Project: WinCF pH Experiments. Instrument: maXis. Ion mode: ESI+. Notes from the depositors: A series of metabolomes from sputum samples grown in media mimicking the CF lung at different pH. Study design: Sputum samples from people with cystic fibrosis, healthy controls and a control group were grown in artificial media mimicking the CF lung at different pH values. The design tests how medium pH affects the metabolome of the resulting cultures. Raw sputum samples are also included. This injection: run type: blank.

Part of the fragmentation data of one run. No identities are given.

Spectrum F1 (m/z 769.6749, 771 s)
strong (>30%): 260.1643 184.0716
medium (5-30%): 508.5439 769.6636 261.1691 628.5583 509.5490 341.3067 627.5499 383.8543 729.4817 164.0050 382.9085 149.0170 383.2626 120.9681 263.1549 335.1072 495.4002 538.5895 134.9776 214.0080 146.9953 234.1166 468.4260 644.5683 580.5368 194.9931

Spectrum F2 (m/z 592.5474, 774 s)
strong (>30%): 592.5449 590.5609
medium (5-30%): 165.0890 419.1917 137.0408 590.9377 388.2482 242.8928 291.3089 217.0722 310.3127 549.4230 286.3094 433.3744 493.5472 561.5048 264.2698 179.0914 249.1124 483.5362 289.1957 307.2773 252.2722 268.3188 328.9356 363.2490 577.6097 282.2805

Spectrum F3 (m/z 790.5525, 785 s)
strong (>30%): 184.0738 605.5487 606.5505
medium (5-30%): 603.5364 185.0809 339.2892 607.5497 120.9685 267.2698 649.5081 421.2734 352.3148 109.1024 164.0087 483.5349 604.5416 158.9633 747.4735 221.1142 575.9039 749.5083 341.3067 268.1219 427.2830 265.2553 352.2840 247.2351 734.5670

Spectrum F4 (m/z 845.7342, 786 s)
strong (>30%): 184.0731
medium (5-30%): 784.5686 774.5209 560.5475 353.2817 538.5961 552.5476 373.1148 341.1813 786.5028 130.0964 354.2950 563.5541 724.4868 542.0337 274.9214 345.7529 507.1959 683.9067 786.6337 216.9127 548.4744 163.0948 774.6115 199.1201 309.2064 394.8234 458.7782

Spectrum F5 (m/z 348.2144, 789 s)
strong (>30%): 230.1395 148.0874
medium (5-30%): 231.1428 206.1391 165.1157 137.1127 116.0788 292.0586 121.1551 189.1276 134.0691 190.0975 207.1214 108.0669
weak (<5%): 193.9263 229.1519 249.1364 191.1033 149.0893 122.0604 146.0808 251.1428 171.0281 210.9798 209.1188 251.0294 126.9418 232.1011

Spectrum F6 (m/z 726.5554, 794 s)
strong (>30%): 666.4819 184.0746 542.4944 339.2884 361.2736 543.4955 279.2699 667.4896
medium (5-30%): 111.1155 544.5076 364.2844 362.2769 340.2997 587.5477 337.2731 468.3143 561.5283 151.1502 199.1290 137.1339 104.1016 335.2529 113.1001 393.2974 95.0872 597.9163 179.1153 245.1657
